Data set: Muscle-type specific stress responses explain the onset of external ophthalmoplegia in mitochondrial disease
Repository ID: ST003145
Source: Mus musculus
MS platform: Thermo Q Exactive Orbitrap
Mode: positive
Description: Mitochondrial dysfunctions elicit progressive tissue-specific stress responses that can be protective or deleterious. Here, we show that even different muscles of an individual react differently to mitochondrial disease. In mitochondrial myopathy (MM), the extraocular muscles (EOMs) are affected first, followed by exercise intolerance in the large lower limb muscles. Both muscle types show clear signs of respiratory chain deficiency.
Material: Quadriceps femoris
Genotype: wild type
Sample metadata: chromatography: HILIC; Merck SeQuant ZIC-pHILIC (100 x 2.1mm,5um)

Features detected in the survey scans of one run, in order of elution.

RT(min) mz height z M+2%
2.23 178.123 3.6e5 - -
2.23 219.048 3.6e5 - -
2.23 237.133 3.5e5 - -
2.23 208.154 3.3e5 - -
2.23 487.262 3.2e5 - -
2.23 212.128 3.2e5 - -
2.23 167.143 3.1e5 - -
2.23 257.222 3.0e5 - -
2.25 157.086 2.2e6 - -
2.25 186.149 9.6e5 - -
2.25 180.138 9.2e5 - -
2.25 202.107 8.9e5 - -
2.25 240.144 4.6e5 - -
2.25 343.187 4.4e5 - -
2.25 85.065 3.3e5 - -
2.25 228.138 3.2e5 - -
2.25 241.105 2.8e5 - -
2.25 189.091 2.8e5 - -
2.25 127.112 2.7e5 - -
2.27 323.109 1.8e6 - -
2.27 149.117 6.4e5 - -
2.27 220.118 4.4e5 - -
2.27 190.123 3.2e5 - -
2.27 338.181 2.2e5 - -
2.29 197.117 1.2e6 - -
2.29 490.286 1.1e6 - -
2.29 190.090 8.0e5 - -
2.29 146.118 7.9e5 - -
2.29 210.113 7.7e5 - -
2.29 260.259 6.1e5 - -
2.29 230.248 5.8e5 - -
2.29 345.091 5.4e5 - -
2.29 226.165 5.2e5 - -
2.29 59.049 5.1e5 - -
2.29 319.259 4.6e5 - -
2.29 324.226 4.6e5 - -
2.29 252.144 4.0e5 - -
2.29 214.144 3.5e5 - -
2.29 206.118 3.3e5 - -
2.31 268.176 1.6e6 - -
2.31 210.170 1.6e6 - -
2.31 208.134 1.6e6 - -
2.31 196.097 1.3e6 - -
2.31 254.160 1.1e6 - -
2.31 327.202 1.1e6 - -
2.31 230.175 1.0e6 - -
2.31 223.154 8.5e5 - -
2.31 164.107 8.3e5 - -
2.31 420.259 7.8e5 - -
2.31 232.154 7.7e5 - -
2.31 322.186 6.7e5 - -
2.31 239.089 6.7e5 - -
2.31 151.112 5.7e5 - -
2.31 150.091 5.6e5 - -
2.31 273.132 5.2e5 - -
2.31 327.142 4.8e5 - -
2.31 207.123 4.3e5 - -
2.31 217.081 4.3e5 - -
2.31 109.101 3.9e5 - -
2.31 228.160 3.6e5 - -
2.31 236.128 3.6e5 - -
2.31 133.101 3.4e5 - -
2.31 139.112 3.1e5 - -
2.31 259.116 3.0e5 - -
2.31 257.100 3.0e5 - -
2.33 215.125 2.6e6 - -
2.33 69.045 2.0e6 - -
2.33 179.107 1.9e6 1 -
2.33 446.260 1.2e6 - -
2.33 220.110 1.1e6 - -
2.33 212.165 9.7e5 - -
2.33 224.149 6.0e5 - -
2.33 117.091 5.1e5 - -
2.33 275.187 5.0e5 - -
2.33 301.285 4.2e5 - -
2.33 73.065 3.8e5 - -
2.33 243.170 3.7e5 - -
2.33 170.154 3.4e5 - -
2.33 329.121 2.9e5 - -
2.33 113.096 2.7e5 - -
2.33 103.075 2.3e5 - -
2.33 196.118 2.3e5 - -
2.33 218.175 2.1e5 - -
2.35 135.102 2.7e6 - -
2.35 155.107 9.6e5 - -
2.35 173.117 8.3e5 - -
2.35 182.154 8.2e5 - -
2.35 210.149 4.0e5 - -
2.35 343.295 3.9e5 - -
2.35 276.171 3.7e5 - -
2.37 260.222 1.7e6 - -
2.37 165.112 1.5e6 - -
2.37 140.107 8.6e5 - -
2.37 232.227 8.1e5 - -
2.37 292.212 7.4e5 - -
2.37 231.170 6.9e5 - -
2.37 182.139 6.2e5 - -
2.37 164.074 5.5e5 - -
2.37 328.223 4.8e5 - -
2.37 165.102 4.6e5 - -
